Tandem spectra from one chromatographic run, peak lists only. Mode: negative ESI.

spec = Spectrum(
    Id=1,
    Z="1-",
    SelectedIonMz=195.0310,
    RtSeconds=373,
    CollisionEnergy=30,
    peaks=[
    (61.0087,13),
    (89.0034,34),
    (92.9275,5),
    (100.9564,4),
    (102.0642,4),
    (116.9981,17),
    (130.9908,60),
    (154.9915,7),
    (160.8402,100),
    (174.9995,6),
    (190.9990,15),
    (193.0153,9),
    (195.0301,10)
]
)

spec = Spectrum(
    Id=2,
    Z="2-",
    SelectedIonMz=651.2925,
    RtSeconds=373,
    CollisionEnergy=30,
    peaks=[
    (96.0075,21),
    (102.0545,6),
    (127.0508,6),
    (128.0344,100),
    (146.0443,25),
    (184.0727,9),
    (208.1077,7),
    (209.0935,15),
    (226.1189,40),
    (297.1568,29),
    (319.1392,7),
    (337.1492,14),
    (355.1616,23),
    (375.1616,6),
    (453.1601,12),
    (453.2791,6),
    (483.2564,7),
    (490.7383,6),
    (510.3080,14),
    (528.3080,21),
    (572.3459,15),
    (1040.5403,7)
]
)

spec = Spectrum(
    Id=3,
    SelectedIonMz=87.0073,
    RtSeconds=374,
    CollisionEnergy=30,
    peaks=[
    (54.6938,29),
    (68.7433,33),
    (87.0075,100)
]
)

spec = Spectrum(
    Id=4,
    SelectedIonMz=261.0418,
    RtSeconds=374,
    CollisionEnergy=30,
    peaks=[
    (129.0199,28),
    (130.0154,100),
    (131.0123,65),
    (217.0330,17),
    (218.0310,24),
    (243.0309,10),
    (244.0258,7)
]
)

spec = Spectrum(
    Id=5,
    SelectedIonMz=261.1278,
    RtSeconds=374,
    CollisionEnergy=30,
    peaks=[
    (129.0199,27),
    (130.0153,100),
    (131.0123,72),
    (217.0327,17),
    (218.0311,26),
    (219.0269,5),
    (243.0302,11),
    (244.0290,11),
    (261.1277,68)
]
)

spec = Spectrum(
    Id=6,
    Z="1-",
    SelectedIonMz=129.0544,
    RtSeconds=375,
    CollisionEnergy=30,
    peaks=[
    (51.2578,29),
    (56.0629,29),
    (66.5138,31),
    (70.7536,31),
    (71.2741,66),
    (87.1570,35),
    (129.0546,100)
]
)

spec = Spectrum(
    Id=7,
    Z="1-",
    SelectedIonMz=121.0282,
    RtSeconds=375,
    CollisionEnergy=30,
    peaks=[
    (65.4413,6),
    (70.0883,31),
    (72.0695,6),
    (97.7226,9),
    (121.0282,100)
]
)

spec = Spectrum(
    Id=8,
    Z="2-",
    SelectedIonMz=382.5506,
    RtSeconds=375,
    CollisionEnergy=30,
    peaks=[
    (72.9520,5),
    (77.1651,4),
    (78.9573,100),
    (96.9683,9),
    (134.0465,60),
    (146.9238,4),
    (158.9247,13),
    (174.9798,9),
    (211.0022,10),
    (272.9579,13),
    (315.0266,6),
    (339.0772,23),
    (346.0540,7),
    (357.0882,16),
    (408.0084,7),
    (419.0462,17),
    (680.5560,4),
    (686.1474,12)
]
)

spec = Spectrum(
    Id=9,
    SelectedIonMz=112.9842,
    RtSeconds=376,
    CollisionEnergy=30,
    peaks=[
    (68.9943,100),
    (112.9837,4)
]
)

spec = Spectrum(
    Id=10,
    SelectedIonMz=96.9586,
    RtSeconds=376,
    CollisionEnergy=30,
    peaks=[
    (78.9574,69),
    (79.9557,4),
    (96.9584,100)
]
)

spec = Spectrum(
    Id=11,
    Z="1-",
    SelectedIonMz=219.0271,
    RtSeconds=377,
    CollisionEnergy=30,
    peaks=[
    (68.9943,2),
    (71.1009,3),
    (87.0051,6),
    (112.9837,3),
    (130.0153,2),
    (131.0123,2),
    (135.0057,1),
    (173.0270,1),
    (174.0221,4),
    (178.9927,1),
    (194.0342,1),
    (198.9824,1),
    (201.0159,2),
    (219.0268,100)
]
)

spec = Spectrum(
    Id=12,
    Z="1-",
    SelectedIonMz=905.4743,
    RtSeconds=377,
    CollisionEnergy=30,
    peaks=[
    (127.0494,4),
    (180.0765,7),
    (198.0884,25),
    (292.1674,5),
    (386.2429,5),
    (453.2883,6),
    (497.2771,100),
    (498.2819,13),
    (515.2847,15),
    (606.2960,5),
    (612.3015,10),
    (905.4714,24)
]
)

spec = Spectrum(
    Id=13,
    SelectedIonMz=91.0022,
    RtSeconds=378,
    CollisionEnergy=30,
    peaks=[
    (54.7149,100)
]
)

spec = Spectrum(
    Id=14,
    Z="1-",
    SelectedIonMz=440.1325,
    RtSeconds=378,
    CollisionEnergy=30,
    peaks=[
    (128.0342,13),
    (146.0443,5),
    (175.0479,6),
    (221.0921,4),
    (293.0788,19),
    (311.0912,100),
    (312.0932,9),
    (353.1346,13),
    (378.1350,15),
    (396.1414,68),
    (397.1456,6),
    (422.1230,11),
    (440.1341,58)
]
)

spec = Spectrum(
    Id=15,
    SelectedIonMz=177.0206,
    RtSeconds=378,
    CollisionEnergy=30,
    peaks=[
    (78.9574,63),
    (92.9938,15),
    (100.0068,11),
    (101.0036,100),
    (113.0008,15),
    (115.0190,4),
    (131.0137,8),
    (141.8673,11),
    (146.0259,9),
    (158.9245,27),
    (175.0038,20)
]
)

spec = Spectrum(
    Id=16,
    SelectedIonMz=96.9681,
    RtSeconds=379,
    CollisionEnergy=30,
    peaks=[
    (78.9574,100),
    (79.9558,8)
]
)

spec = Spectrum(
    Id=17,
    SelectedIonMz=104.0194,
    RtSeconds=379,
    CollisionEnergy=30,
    peaks=[
    (50.7054,49),
    (57.3644,50),
    (71.0981,100),
    (84.1800,43)
]
)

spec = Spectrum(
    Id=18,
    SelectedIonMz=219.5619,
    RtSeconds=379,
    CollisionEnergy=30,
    peaks=[
    (68.9943,9),
    (81.0048,7),
    (85.0281,9),
    (87.0051,34),
    (89.0034,11),
    (112.9837,16),
    (130.0167,9),
    (131.0123,17),
    (132.0424,11),
    (155.0409,92),
    (173.0248,21),
    (174.0221,28),
    (175.0480,100),
    (176.0938,23),
    (177.1021,8),
    (198.0671,28),
    (201.0159,20),
    (207.0383,34)
]
)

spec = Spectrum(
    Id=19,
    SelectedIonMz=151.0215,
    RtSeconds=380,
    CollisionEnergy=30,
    peaks=[
    (70.0004,74),
    (78.0594,13),
    (104.0196,18),
    (105.0157,100),
    (124.0619,16),
    (130.9924,27),
    (133.1474,14)
]
)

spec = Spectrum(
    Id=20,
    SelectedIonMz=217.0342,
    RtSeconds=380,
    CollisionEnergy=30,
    peaks=[
    (72.9916,2),
    (74.0572,2),
    (86.0085,7),
    (87.0052,5),
    (95.1028,2),
    (97.0644,2),
    (130.0167,2),
    (159.8581,2),
    (199.0223,3),
    (200.0194,4),
    (217.0328,100)
]
)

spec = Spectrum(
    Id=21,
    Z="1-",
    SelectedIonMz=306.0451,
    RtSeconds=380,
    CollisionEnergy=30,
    peaks=[
    (56.0709,9),
    (72.9502,7),
    (90.0851,8),
    (130.0167,15),
    (131.0123,17),
    (143.0446,8),
    (173.0270,14),
    (174.0244,85),
    (175.0193,100),
    (218.0310,10),
    (244.0257,17),
    (262.0386,9),
    (287.0396,23),
    (288.0336,70),
    (289.0287,22)
]
)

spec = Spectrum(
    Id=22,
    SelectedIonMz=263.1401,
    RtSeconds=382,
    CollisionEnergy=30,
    peaks=[
    (115.0858,71),
    (130.0154,10),
    (131.0123,100),
    (147.0439,19),
    (164.0710,12),
    (218.0309,5),
    (219.0268,26),
    (219.1498,11),
    (245.0233,9),
    (263.1405,71)
]
)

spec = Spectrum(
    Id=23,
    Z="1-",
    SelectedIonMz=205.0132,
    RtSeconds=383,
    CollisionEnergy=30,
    peaks=[
    (130.0166,14),
    (131.0119,22),
    (158.0107,30),
    (159.0081,100),
    (175.0193,5)
]
)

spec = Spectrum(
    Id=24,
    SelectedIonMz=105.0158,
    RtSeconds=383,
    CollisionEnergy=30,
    peaks=[
    (50.6001,46),
    (57.0562,46),
    (57.8154,45),
    (71.6776,100),
    (75.9296,56)
]
)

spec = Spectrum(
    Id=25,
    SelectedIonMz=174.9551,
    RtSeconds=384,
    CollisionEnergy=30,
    peaks=[
    (100.0078,5),
    (101.0038,9),
    (118.9648,8),
    (146.9592,100),
    (154.9915,5),
    (174.9558,11)
]
)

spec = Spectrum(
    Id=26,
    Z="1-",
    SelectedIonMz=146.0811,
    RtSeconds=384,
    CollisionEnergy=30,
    peaks=[
    (70.6808,100),
    (71.4353,22),
    (86.6567,23)
]
)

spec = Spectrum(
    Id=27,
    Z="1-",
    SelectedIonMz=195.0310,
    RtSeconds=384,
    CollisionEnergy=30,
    peaks=[
    (61.0087,13),
    (88.0075,6),
    (89.0042,40),
    (96.9683,7),
    (116.9993,20),
    (123.0316,5),
    (130.9909,92),
    (148.9823,7),
    (154.9915,5),
    (160.8404,100),
    (174.9995,10),
    (190.9990,15),
    (193.0153,20),
    (195.0301,15)
]
)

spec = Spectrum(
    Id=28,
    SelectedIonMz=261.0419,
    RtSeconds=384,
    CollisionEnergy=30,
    peaks=[
    (129.0199,28),
    (130.0153,100),
    (131.0123,58),
    (217.0359,18),
    (218.0312,25),
    (243.0312,11),
    (244.0287,9),
    (261.0397,11)
]
)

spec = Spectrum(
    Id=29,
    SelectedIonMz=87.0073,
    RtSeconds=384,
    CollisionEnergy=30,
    peaks=[
    (54.3296,49),
    (76.3841,46),
    (87.0075,100)
]
)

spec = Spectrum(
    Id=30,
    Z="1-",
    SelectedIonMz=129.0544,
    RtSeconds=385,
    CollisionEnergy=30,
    peaks=[
    (54.2598,37),
    (71.5316,100),
    (71.9466,41),
    (92.8851,45),
    (122.0972,53)
]
)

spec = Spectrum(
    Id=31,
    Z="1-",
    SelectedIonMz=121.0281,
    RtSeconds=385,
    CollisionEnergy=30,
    peaks=[
    (50.6028,5),
    (55.3316,5),
    (59.9801,5),
    (71.2712,11),
    (73.5789,6),
    (87.6235,5),
    (103.3666,5),
    (121.0280,100)
]
)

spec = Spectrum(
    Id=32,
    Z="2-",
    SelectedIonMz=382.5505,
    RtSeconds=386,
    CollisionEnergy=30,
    peaks=[
    (78.9573,100),
    (96.9683,4),
    (134.0466,52),
    (158.9247,6),
    (174.9798,7),
    (211.0022,9),
    (272.9579,9),
    (274.4612,4),
    (339.0782,16),
    (346.0540,6),
    (357.0882,15),
    (408.0162,7),
    (419.0462,14),
    (686.1474,10)
]
)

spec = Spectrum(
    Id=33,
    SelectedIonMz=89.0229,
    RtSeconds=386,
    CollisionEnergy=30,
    peaks=[
    (59.0125,3),
    (60.9915,3),
    (68.9497,2),
    (71.0128,4),
    (77.0482,2),
    (83.9082,2),
    (89.0233,100)
]
)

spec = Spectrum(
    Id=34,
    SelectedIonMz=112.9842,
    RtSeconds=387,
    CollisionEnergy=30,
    peaks=[
    (68.9942,100),
    (112.9848,6)
]
)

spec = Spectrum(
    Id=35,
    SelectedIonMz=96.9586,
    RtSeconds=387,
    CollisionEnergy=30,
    peaks=[
    (78.9574,70),
    (79.9557,5),
    (96.9584,100)
]
)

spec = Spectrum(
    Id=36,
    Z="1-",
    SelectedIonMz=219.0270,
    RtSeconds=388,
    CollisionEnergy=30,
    peaks=[
    (70.0354,1),
    (72.9508,1),
    (87.0051,8),
    (89.0034,2),
    (112.9837,3),
    (130.0167,2),
    (131.0123,2),
    (135.0042,1),
    (145.0268,1),
    (155.0116,1),
    (161.0262,1),
    (172.0275,1),
    (173.0248,2),
    (174.0221,3),
    (183.8786,1),
    (198.9824,1),
    (201.0159,2),
    (219.0269,100)
]
)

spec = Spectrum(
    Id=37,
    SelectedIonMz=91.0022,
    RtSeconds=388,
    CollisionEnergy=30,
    peaks=[
    (63.0875,47),
    (64.5994,67),
    (72.5213,100),
    (81.6797,47)
]
)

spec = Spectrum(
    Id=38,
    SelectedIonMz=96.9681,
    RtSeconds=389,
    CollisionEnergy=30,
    peaks=[
    (78.9574,100),
    (79.9558,7)
]
)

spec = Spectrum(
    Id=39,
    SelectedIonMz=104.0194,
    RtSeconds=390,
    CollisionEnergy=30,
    peaks=[
    (72.0985,100),
    (76.4012,83),
    (99.9310,91)
]
)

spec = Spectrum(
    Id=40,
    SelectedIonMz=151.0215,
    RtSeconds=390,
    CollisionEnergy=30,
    peaks=[
    (69.0568,11),
    (81.0207,10),
    (104.0196,25),
    (105.0159,100),
    (122.9501,12),
    (130.9910,30)
]
)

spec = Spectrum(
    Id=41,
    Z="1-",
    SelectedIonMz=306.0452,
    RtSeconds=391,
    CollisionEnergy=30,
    peaks=[
    (72.9532,10),
    (130.0153,14),
    (131.0123,31),
    (143.0446,14),
    (173.0270,11),
    (174.0241,87),
    (175.0191,100),
    (220.9145,9),
    (262.0386,20),
    (287.0396,22),
    (288.0331,57),
    (289.0333,22)
]
)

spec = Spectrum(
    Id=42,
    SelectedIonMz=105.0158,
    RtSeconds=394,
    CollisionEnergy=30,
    peaks=[
    (72.0741,100),
    (72.2718,52),
    (94.1875,55),
    (94.5275,53),
    (99.2607,55)
]
)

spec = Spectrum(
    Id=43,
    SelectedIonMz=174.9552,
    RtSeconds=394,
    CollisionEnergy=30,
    peaks=[
    (100.0078,4),
    (101.0034,9),
    (118.9647,7),
    (146.9594,100),
    (174.9556,9)
]
)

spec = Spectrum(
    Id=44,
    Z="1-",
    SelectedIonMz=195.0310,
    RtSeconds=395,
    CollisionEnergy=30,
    peaks=[
    (61.0087,17),
    (89.0036,38),
    (92.9275,6),
    (116.9993,19),
    (130.9910,64),
    (154.9915,11),
    (160.8403,100),
    (174.9995,8),
    (190.9990,15),
    (193.0153,13),
    (195.0301,16)
]
)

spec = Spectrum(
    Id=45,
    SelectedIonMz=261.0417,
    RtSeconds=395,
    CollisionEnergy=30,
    peaks=[
    (129.0198,27),
    (130.0166,100),
    (131.0123,62),
    (217.0327,15),
    (218.0310,24),
    (243.0303,10),
    (244.0254,11),
    (261.0434,9)
]
)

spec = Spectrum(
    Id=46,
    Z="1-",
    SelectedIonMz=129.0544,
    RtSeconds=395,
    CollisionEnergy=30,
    peaks=[
    (59.4648,47),
    (72.6803,100),
    (76.6539,52)
]
)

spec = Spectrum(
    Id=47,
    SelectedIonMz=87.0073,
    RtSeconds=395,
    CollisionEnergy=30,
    peaks=[
    (50.5680,38),
    (54.7617,36),
    (59.8925,38),
    (69.5565,45),
    (72.9491,45),
    (87.0075,100)
]
)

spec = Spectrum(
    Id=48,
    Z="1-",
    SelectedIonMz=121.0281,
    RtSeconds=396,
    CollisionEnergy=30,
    peaks=[
    (50.5615,4),
    (71.2718,10),
    (111.8139,4),
    (121.0281,100)
]
)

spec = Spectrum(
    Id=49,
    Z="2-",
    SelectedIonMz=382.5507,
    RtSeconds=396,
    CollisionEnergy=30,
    peaks=[
    (55.2984,4),
    (72.6034,4),
    (78.9573,100),
    (88.8538,4),
    (96.9683,8),
    (134.0467,56),
    (158.9247,10),
    (174.9798,5),
    (200.7162,4),
    (210.9993,7),
    (272.9579,7),
    (280.8989,5),
    (290.9679,4),
    (339.0777,20),
    (342.8826,4),
    (357.0882,15),
    (408.0084,8),
    (419.0462,16),
    (534.9716,5),
    (686.1474,10)
]
)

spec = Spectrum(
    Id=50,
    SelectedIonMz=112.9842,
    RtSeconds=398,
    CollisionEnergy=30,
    peaks=[
    (68.9942,100),
    (112.9837,4)
]
)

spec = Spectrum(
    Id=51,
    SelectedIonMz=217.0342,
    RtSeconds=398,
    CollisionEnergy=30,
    peaks=[
    (72.9485,2),
    (84.1185,2),
    (86.0088,8),
    (87.0052,4),
    (130.0167,4),
    (153.0677,2),
    (159.8351,2),
    (172.1067,2),
    (199.0250,2),
    (200.0194,2),
    (210.9615,2),
    (217.0329,100)
]
)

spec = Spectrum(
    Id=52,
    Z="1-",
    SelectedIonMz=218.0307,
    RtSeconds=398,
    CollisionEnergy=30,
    peaks=[
    (68.9943,1),
    (86.0085,2),
    (87.0051,6),
    (100.1359,1),
    (101.0036,1),
    (112.9848,2),
    (130.0153,1),
    (131.0123,2),
    (144.0330,1),
    (155.0116,1),
    (173.0248,1),
    (189.0191,1),
    (200.0194,2),
    (201.0159,1),
    (218.0310,100)
]
)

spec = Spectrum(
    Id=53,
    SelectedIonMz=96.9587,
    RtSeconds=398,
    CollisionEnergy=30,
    peaks=[
    (78.9574,60),
    (79.9558,5),
    (96.9584,100)
]
)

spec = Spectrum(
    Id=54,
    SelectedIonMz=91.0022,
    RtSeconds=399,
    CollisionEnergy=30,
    peaks=[
    (50.5012,88),
    (61.3582,83),
    (63.6531,79),
    (67.1612,94),
    (72.5237,92),
    (84.0176,100)
]
)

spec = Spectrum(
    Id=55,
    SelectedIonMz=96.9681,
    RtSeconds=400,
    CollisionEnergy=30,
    peaks=[
    (78.9574,100),
    (79.9555,8)
]
)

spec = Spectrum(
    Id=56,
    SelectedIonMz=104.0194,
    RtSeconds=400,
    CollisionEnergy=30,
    peaks=[
    (53.9085,60),
    (59.3927,51),
    (62.4882,55),
    (64.1970,54),
    (67.7021,54),
    (70.3528,59),
    (71.9616,100),
    (78.2954,52),
    (89.9345,56),
    (93.8494,59),
    (97.6723,55)
]
)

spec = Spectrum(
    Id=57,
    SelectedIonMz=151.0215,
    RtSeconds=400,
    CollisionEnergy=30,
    peaks=[
    (104.0196,11),
    (105.0157,100),
    (122.9501,11),
    (130.9924,21)
]
)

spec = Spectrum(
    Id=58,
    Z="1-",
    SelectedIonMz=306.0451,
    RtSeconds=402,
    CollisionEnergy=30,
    peaks=[
    (130.0153,12),
    (131.0123,28),
    (143.0446,7),
    (173.0270,15),
    (174.0241,100),
    (175.0192,100),
    (205.8818,7),
    (219.0269,9),
    (237.8470,6),
    (244.0257,8),
    (262.0386,18),
    (263.0393,11),
    (287.0396,22),
    (288.0332,70),
    (289.0333,18)
]
)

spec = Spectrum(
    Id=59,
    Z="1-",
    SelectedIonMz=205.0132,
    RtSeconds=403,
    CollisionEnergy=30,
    peaks=[
    (130.0168,12),
    (131.0123,24),
    (158.0108,40),
    (159.0083,100),
    (175.0193,5)
]
)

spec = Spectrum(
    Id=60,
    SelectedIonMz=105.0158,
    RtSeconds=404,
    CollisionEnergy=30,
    peaks=[
    (52.8255,66),
    (55.1730,65),
    (62.6958,74),
    (72.0747,100),
    (74.2850,67)
]
)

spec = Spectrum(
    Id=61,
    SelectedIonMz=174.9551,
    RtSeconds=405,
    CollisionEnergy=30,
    peaks=[
    (101.0036,8),
    (118.9645,8),
    (146.9592,100),
    (154.9915,4),
    (174.9555,12)
]
)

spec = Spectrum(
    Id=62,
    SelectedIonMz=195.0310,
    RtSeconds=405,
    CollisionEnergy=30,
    peaks=[
    (61.0087,14),
    (89.0035,43),
    (92.9275,6),
    (116.9981,16),
    (119.0152,6),
    (130.9909,87),
    (160.8403,100),
    (174.9973,6),
    (190.9990,14),
    (193.0153,15),
    (195.0301,10)
]
)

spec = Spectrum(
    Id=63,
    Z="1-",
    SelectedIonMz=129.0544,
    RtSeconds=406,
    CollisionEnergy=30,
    peaks=[
    (56.4362,46),
    (69.1674,52),
    (70.7305,100),
    (81.5671,55),
    (84.3723,52),
    (99.6785,44)
]
)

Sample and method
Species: Homo sapiens
Mass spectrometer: Agilent 6545 QTOF
Study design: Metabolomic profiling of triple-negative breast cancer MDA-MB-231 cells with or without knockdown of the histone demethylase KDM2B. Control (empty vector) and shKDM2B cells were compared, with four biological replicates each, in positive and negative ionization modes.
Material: breast cancer cells
Strain: MDA-MB-231
Extract: 80% methanol
Genotype: control (empty vector)
Run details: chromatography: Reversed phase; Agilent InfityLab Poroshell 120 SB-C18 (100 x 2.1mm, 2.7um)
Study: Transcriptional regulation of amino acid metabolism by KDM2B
